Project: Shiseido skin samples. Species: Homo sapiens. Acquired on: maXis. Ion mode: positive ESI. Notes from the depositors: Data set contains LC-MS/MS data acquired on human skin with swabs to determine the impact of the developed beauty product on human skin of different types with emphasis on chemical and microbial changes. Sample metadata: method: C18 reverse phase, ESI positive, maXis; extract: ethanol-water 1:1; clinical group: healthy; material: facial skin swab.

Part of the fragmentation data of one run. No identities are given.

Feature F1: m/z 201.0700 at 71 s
{"mass_to_charge": [159.9643,176.9651,184.9676,199.0487,201.0725],
 "y": [0.120,0.151,0.432,0.156,1.000]}

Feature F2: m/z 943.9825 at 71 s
{"mass_to_charge": [293.0717,319.9368,370.9580,430.7831,462.9778,722.1783,761.8758,787.8521,932.3091,943.9954],
 "y": [0.018,0.046,0.120,0.064,0.053,0.045,0.058,0.045,0.021,1.000]}

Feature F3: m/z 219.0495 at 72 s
{"mass_to_charge": [95.0862,114.0531,115.9991,154.0694,155.8802,169.0395,184.9747,186.0727,186.9465,191.0582,203.0798,204.0831,207.0528,209.0667,219.0533],
 "y": [0.099,0.096,0.083,0.054,0.022,0.094,0.081,0.083,0.091,0.157,0.132,0.243,0.191,0.564,1.000]}

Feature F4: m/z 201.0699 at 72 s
{"mass_to_charge": [125.0576,125.9620,134.9418,141.9567,155.1114,159.0044,159.0941,164.9761,177.0357,184.0136,184.9652,187.9501,194.9826,201.0720],
 "y": [0.108,0.102,0.163,0.146,0.060,0.146,0.017,0.133,0.191,0.023,0.173,0.126,0.191,1.000]}

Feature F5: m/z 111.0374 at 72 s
{"mass_to_charge": [90.0049,99.0110],
 "y": [1.000,0.913]}

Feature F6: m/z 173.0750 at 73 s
{"mass_to_charge": [81.0687,107.0707,111.0510,115.9683,120.9556,125.0571,127.0498,136.9457,142.9801,155.0682,155.9879,156.9737,170.9626,173.0774],
 "y": [0.094,0.119,0.090,0.106,0.060,0.088,0.109,0.158,0.178,0.082,0.067,0.094,0.152,1.000]}

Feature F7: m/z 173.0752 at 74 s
{"mass_to_charge": [106.9619,124.9732,134.9386,142.9809,150.0122,153.0485,154.0532,154.0763,155.9732,173.0774],
 "y": [0.045,0.109,0.055,0.146,0.064,0.098,0.087,0.140,0.088,1.000]}

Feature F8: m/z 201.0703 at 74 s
{"mass_to_charge": [160.9748,164.9653,184.9663,196.9948,201.0729],
 "y": [0.122,0.074,0.078,0.074,1.000]}

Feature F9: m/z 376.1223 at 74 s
{"mass_to_charge": [170.0076,174.0766,180.9748,202.0206,206.0191,207.0423,209.0650,219.8742,244.0841,261.0634,278.1233,304.1081,304.1683,304.2868,305.0993,306.1105,312.8808,321.9192,322.1136,356.8810,359.2147],
 "y": [0.113,0.098,0.043,0.071,0.083,0.060,0.029,0.038,0.072,0.098,0.038,1.000,0.080,0.037,0.097,0.073,0.095,0.103,0.083,0.080,0.056]}

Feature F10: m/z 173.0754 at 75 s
{"mass_to_charge": [125.0510,129.0411,130.0361,138.9918,155.0738,159.0036,163.9597,173.0775],
 "y": [0.135,0.122,0.072,0.112,0.112,0.136,0.110,1.000]}

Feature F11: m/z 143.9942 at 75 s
{"mass_to_charge": [84.9590,98.9995,120.9795,133.0174,138.9905,143.9952],
 "y": [0.870,0.335,1.000,0.230,0.439,0.870]}

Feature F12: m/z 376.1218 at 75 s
{"mass_to_charge": [170.0157,171.0327,205.0346,206.0291,210.0729,213.0775,215.0335,239.1313,244.0925,255.8941,274.9872,291.9017,304.1049,305.0998,307.7051,313.2006,325.0962,331.2009,349.0120,349.2213,374.1210],
 "y": [0.248,0.167,0.171,0.382,0.167,0.136,0.250,0.070,0.178,0.232,0.186,0.226,1.000,0.121,0.101,0.160,0.114,0.075,0.072,0.151,0.110]}

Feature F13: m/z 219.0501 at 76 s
{"mass_to_charge": [112.9888,131.0527,157.0809,164.9394,173.0491,186.0808,191.0616,197.0071,199.9268,200.9505,204.0847,207.0264,207.0580,209.0688,216.9634],
 "y": [0.115,0.199,0.146,0.213,0.193,0.186,0.557,0.117,0.149,0.103,0.109,0.209,0.328,1.000,0.100]}

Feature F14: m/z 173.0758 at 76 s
{"mass_to_charge": [84.9592,97.9619,143.9829,154.0698,157.0855,163.9576,171.1871,173.0780],
 "y": [0.156,0.122,0.133,0.236,0.140,0.156,0.041,1.000]}

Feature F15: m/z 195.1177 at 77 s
{"mass_to_charge": [122.9525,124.0225,133.0875,135.0449,151.0936,152.0686,157.9600,158.9690,176.9843,177.1089,177.9728,184.9660],
 "y": [0.291,0.234,0.439,0.459,0.418,0.189,0.168,1.000,0.885,0.225,0.061,0.066]}

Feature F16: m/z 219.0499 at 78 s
{"mass_to_charge": [151.0255,154.0549,162.0698,172.9461,176.9730,182.9794,185.0793,187.0737,189.0390,190.0289,191.0649,207.0507,209.0680,217.1070,219.0535],
 "y": [0.254,0.286,0.195,0.245,0.283,0.209,0.136,0.089,0.139,0.283,0.150,0.224,1.000,0.156,0.652]}

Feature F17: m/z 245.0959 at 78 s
{"mass_to_charge": [182.0297,191.9181,212.9194,225.9947,227.2383,245.0989],
 "y": [0.165,0.103,0.101,0.130,0.149,1.000]}

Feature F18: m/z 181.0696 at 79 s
{"mass_to_charge": [118.9468,131.9844,135.0778,152.9540,159.9630,161.9669,163.0009,181.0726],
 "y": [0.115,0.091,0.108,0.110,0.240,0.116,0.130,1.000]}

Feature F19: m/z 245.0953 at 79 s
{"mass_to_charge": [105.0648,164.9360,182.9052,190.9943,198.9606,228.9991,237.0316,245.0990],
 "y": [0.037,0.247,0.148,0.156,0.162,0.131,0.171,1.000]}

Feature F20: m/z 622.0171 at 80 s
{"mass_to_charge": [123.0436,245.9413,246.9224,251.9384,311.9404,331.9561,362.8872,391.1432,392.0004,410.8560,414.9553,415.9728,452.9263,456.3121,477.9928,526.7993,540.0005,547.9644,586.3447,606.9175],
 "y": [0.752,0.576,1.000,0.456,0.856,0.584,0.672,0.144,0.512,0.320,0.592,0.648,0.328,0.520,0.544,0.544,0.584,0.536,0.624,0.168]}

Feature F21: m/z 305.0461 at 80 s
{"mass_to_charge": [157.0816,171.0578,187.1020,207.0195,211.0604,222.8949,239.8767,251.0163,285.2764,286.9668,303.1428],
 "y": [0.891,0.564,0.832,0.782,0.763,0.535,1.000,0.951,0.525,0.654,0.634]}

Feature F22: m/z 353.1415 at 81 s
{"mass_to_charge": [109.0939,114.0921,115.0074,117.0879,157.0809,171.0295,172.0351,189.0500,192.0659,209.0607,215.0214,219.0513,219.1006,220.0577,231.1131,236.9559,237.0624,238.0682,263.0768,279.9348,283.1058,295.0688,307.1040,308.1040,315.9415,316.8735,324.9109,351.1972],
 "y": [0.101,0.153,0.182,0.033,0.191,0.126,0.096,0.153,0.134,0.116,0.170,0.489,0.125,0.245,0.137,0.132,1.000,0.224,0.272,0.202,0.058,0.088,0.933,0.197,0.148,0.072,0.096,0.105]}

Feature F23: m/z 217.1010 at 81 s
{"mass_to_charge": [115.0064,137.0405,151.0197,157.0811,181.0852,191.0515,198.9599,207.0598,209.0683,217.1049],
 "y": [0.050,0.059,0.049,0.007,0.057,0.034,0.033,0.052,0.093,1.000]}

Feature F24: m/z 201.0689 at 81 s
{"mass_to_charge": [97.9660,113.0186,142.9641,145.0318,159.9721,173.1098,176.9832,178.9823,183.9818,184.9675,195.9973,201.0707],
 "y": [0.111,0.050,0.132,0.123,0.186,0.027,0.091,0.081,0.104,0.504,0.070,1.000]}

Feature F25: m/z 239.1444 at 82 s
{"mass_to_charge": [87.0858,89.0590,93.0684,130.1028,133.0854,151.0918,157.0829,164.9804,177.1162,190.0327,195.1215,213.0606,216.0016,220.0634,221.1265,223.1129,237.0695,239.1476],
 "y": [0.097,0.288,0.047,0.087,0.506,0.074,0.071,0.016,0.119,0.018,0.065,0.068,0.049,0.053,0.085,0.057,0.097,1.000]}

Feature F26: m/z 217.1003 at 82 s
{"mass_to_charge": [84.9597,133.0198,157.0832,158.0910,173.0493,194.9350,198.9572,209.0557,217.1028],
 "y": [0.040,0.044,0.027,0.040,0.047,0.031,0.070,0.034,1.000]}

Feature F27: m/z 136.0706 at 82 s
{"mass_to_charge": [89.0540,136.0681],
 "y": [0.136,1.000]}

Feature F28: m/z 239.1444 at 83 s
{"mass_to_charge": [87.0435,89.0567,89.0776,90.0649,107.0706,117.0877,131.0676,133.0826,151.1007,154.0550,172.9559,177.1077,177.1531,195.1156,207.0468,209.0702,219.0367,221.0471,222.0262,222.1433,223.1133,230.9294],
 "y": [0.200,0.210,0.214,0.196,0.430,0.221,0.185,1.000,0.324,0.268,0.219,0.536,0.176,0.029,0.038,0.250,0.171,0.079,0.174,0.146,0.146,0.119]}

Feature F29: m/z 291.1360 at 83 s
{"mass_to_charge": [157.0832,158.0881,191.0395,226.1461,257.0058,272.1031,283.9218,289.1319,291.1402],
 "y": [0.406,0.018,0.018,0.009,0.014,0.024,0.018,0.027,1.000]}

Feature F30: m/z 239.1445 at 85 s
{"mass_to_charge": [89.0621,89.0926,107.0686,133.0858,134.0932,134.9930,135.0910,136.9391,149.9384,159.9668,177.1042,195.1226,204.9805,205.0802,210.0725,223.1086,232.9428,234.0658,237.1082,239.1474],
 "y": [0.246,0.115,0.152,1.000,0.153,0.071,0.120,0.108,0.044,0.138,0.395,0.244,0.043,0.149,0.146,0.152,0.042,0.066,0.099,0.885]}

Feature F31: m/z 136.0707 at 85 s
{"mass_to_charge": [96.0243,131.0002],
 "y": [1.000,0.515]}

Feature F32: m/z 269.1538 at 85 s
{"mass_to_charge": [117.0954,133.0819,145.0536,151.0961,157.0803,157.1023,158.0860,173.0428,198.9205,209.2183,215.1320,223.1173,227.0031,229.1174,233.7579,234.9359,235.9237,251.1059,252.9595],
 "y": [0.261,0.169,0.142,0.501,1.000,0.322,0.270,0.153,0.055,0.229,0.188,0.093,0.223,0.346,0.095,0.109,0.226,0.204,0.313]}

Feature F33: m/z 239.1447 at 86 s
{"mass_to_charge": [89.0594,90.0630,95.0851,107.0735,119.0807,133.0846,151.0962,173.0503,173.9315,177.1093,177.1413,178.1196,192.0618,193.0658,195.1193,195.1538,196.1380,203.0892,216.0370,220.0560,220.9399,221.1296,223.0506,224.1113,235.0662,237.0391,239.1465],
 "y": [0.265,0.021,0.015,0.026,0.024,0.370,0.030,0.020,0.021,0.089,0.028,0.031,0.011,0.025,0.054,0.016,0.026,0.016,0.021,0.009,0.011,0.036,0.019,0.018,0.020,0.023,1.000]}

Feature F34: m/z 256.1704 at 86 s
{"mass_to_charge": [89.0593,133.0861,149.0173,149.9129,151.0975,152.0940,172.9750,182.9806,200.9281,239.1474,240.1502,240.1889],
 "y": [0.108,0.160,0.031,0.021,0.037,0.031,0.021,0.022,0.041,1.000,0.157,0.031]}

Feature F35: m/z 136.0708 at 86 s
{"mass_to_charge": [133.5464,136.0740],
 "y": [0.299,1.000]}

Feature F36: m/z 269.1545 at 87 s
{"mass_to_charge": [99.0381,134.0426,145.0829,157.0813,158.0818,223.0382,230.0227,234.9490,235.1167,235.2055,239.1447,252.9488,253.1148,267.1617,269.1531],
 "y": [0.227,0.251,0.202,1.000,0.243,0.214,0.183,0.336,0.233,0.142,0.292,0.235,0.289,0.173,0.331]}

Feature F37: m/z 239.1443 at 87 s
{"mass_to_charge": [89.0596,89.0818,89.1156,118.9968,133.0851,133.1230,151.0989,152.0967,157.0826,159.9666,171.0721,177.1109,178.1157,190.0456,195.1223,196.1238,218.0565,219.0187,219.0624,220.0502,221.0554,221.1325,223.1192,237.0623],
 "y": [0.730,0.059,0.062,0.046,1.000,0.035,0.054,0.097,0.078,0.064,0.056,0.261,0.040,0.070,0.250,0.065,0.048,0.037,0.029,0.072,0.028,0.039,0.063,0.039]}

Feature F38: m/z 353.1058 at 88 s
{"mass_to_charge": [131.0022,173.0445,181.0376,191.0633,197.0109,205.0811,207.0548,219.0477,220.0555,234.1446,237.0639,239.1122,263.0772,264.0803,276.8860,276.9718,278.8520,281.0962,286.1084,307.1049,307.1405,307.2191,308.1080,324.8761,333.8875,334.0298,335.0606,348.8801,350.9069],
 "y": [0.122,0.092,0.102,0.085,0.145,0.109,0.118,0.227,0.111,0.135,0.328,0.108,0.142,0.111,0.125,0.035,0.078,0.092,0.131,1.000,0.150,0.047,0.279,0.122,0.095,0.135,0.118,0.134,0.137]}

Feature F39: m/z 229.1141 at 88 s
{"mass_to_charge": [116.0707,118.0875,143.0021,183.1132,202.0037,215.0859,229.1171],
 "y": [0.164,0.298,0.172,0.389,0.202,0.157,1.000]}

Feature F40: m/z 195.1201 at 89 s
{"mass_to_charge": [149.0544,158.9689,166.9857,175.9717,176.9792,195.1192],
 "y": [0.214,0.100,0.182,0.173,0.627,1.000]}
